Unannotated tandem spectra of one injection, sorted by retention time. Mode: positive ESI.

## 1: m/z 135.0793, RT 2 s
ions <- data.frame(mass = c(84.0319, 93.0448, 94.0527, 95.0549, 95.0612, 135.0795),
  height = c(12, 100, 76, 4, 4, 60))

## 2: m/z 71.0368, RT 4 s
ions <- data.frame(mass = c(55.0547, 56.9653, 60.9581, 67.5102),
  height = c(10, 100, 5, 22))

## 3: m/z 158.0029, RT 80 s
ions <- data.frame(mass = c(55.9349, 72.9374, 78.9971, 88.9684, 90.9477, 97.0076, 106.9920, 107.9505, 113.9638, 125.0027, 125.9612, 128.9509, 131.9745, 135.9456, 146.9615, 153.9560),
  height = c(28, 8, 5, 8, 10, 34, 35, 6, 21, 100, 10, 34, 14, 18, 29, 15))

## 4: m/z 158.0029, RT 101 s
ions <- data.frame(mass = c(55.9349, 72.9374, 78.9972, 88.9685, 90.9477, 97.0077, 106.9920, 107.9504, 113.9638, 125.0028, 125.9612, 128.9510, 131.9745, 135.9456, 146.9615, 153.9560),
  height = c(26, 7, 5, 7, 9, 36, 33, 5, 13, 100, 9, 33, 9, 17, 28, 13))

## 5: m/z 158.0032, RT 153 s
ions <- data.frame(mass = c(55.9349, 72.9375, 78.9972, 88.9685, 90.9478, 97.0077, 106.9921, 107.9504, 113.9639, 125.0028, 125.9613, 128.9510, 131.9746, 135.9457, 146.9616, 153.9562),
  height = c(28, 6, 6, 5, 8, 40, 34, 5, 9, 100, 10, 29, 7, 14, 24, 12))

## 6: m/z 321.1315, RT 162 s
ions <- data.frame(mass = c(139.9301, 186.1826, 306.1467, 321.1310),
  height = c(4, 4, 5, 100))

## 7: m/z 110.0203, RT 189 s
ions <- data.frame(mass = c(77.9990, 87.0042, 88.0043, 88.0232, 96.0094, 97.0096),
  height = c(4, 100, 16, 4, 14, 11))

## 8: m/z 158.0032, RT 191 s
ions <- data.frame(mass = c(55.9349, 72.9374, 78.9972, 88.9694, 90.9478, 97.0077, 106.9921, 107.9518, 113.9638, 125.0028, 125.9610, 128.9510, 131.9747, 135.9458, 146.9615, 153.9560),
  height = c(26, 6, 6, 7, 9, 42, 32, 4, 10, 100, 8, 33, 12, 17, 29, 13))

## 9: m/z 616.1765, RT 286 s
ions <- data.frame(mass = c(498.1507, 499.1535, 557.1632, 558.1663, 559.1682, 616.1766),
  height = c(12, 5, 50, 23, 3, 100))

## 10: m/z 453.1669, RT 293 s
ions <- data.frame(mass = c(71.9668, 81.0707, 104.1081, 119.0870, 127.1130, 140.0702, 159.0275, 335.0211, 434.4920, 453.1678),
  height = c(1, 1, 1, 1, 1, 1, 1, 1, 1, 100))

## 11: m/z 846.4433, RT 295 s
ions <- data.frame(mass = c(69.0338, 107.0855, 119.0857, 120.0889, 135.0806, 281.1377, 415.2116),
  height = c(4, 4, 100, 10, 29, 4, 11))

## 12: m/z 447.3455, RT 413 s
ions <- data.frame(mass = c(98.9842, 155.0105, 183.0420, 184.0456),
  height = c(38, 86, 100, 6))

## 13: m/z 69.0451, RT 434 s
ions <- data.frame(mass = c(55.0421, 69.0450),
  height = c(1, 100))

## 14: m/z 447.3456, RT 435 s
ions <- data.frame(mass = c(98.9842, 155.0105, 183.0419, 184.0479),
  height = c(34, 75, 100, 6))

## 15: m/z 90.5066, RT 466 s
ions <- data.frame(mass = c(57.9352, 59.9306, 72.9373, 84.9457, 87.0040, 88.0042, 89.0018),
  height = c(13, 5, 7, 6, 15, 100, 46))

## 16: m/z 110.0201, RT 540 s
ions <- data.frame(mass = c(77.9988, 87.0041, 88.0042, 96.0093, 97.0095),
  height = c(5, 100, 11, 14, 7))

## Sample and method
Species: Mus musculus
Instrument: Q-Exactive
Preparation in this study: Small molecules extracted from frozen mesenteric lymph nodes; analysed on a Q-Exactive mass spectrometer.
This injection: material: mesenteric lymph node; treatment: room air control; time: 6 weeks; latitude and longitude as deposited: 32.84 N, 117.26 W; medium: high-fat diet; genotype: LDLR knockout
Study: Mouse Mesenteric Lymph Node Metabolites
Repository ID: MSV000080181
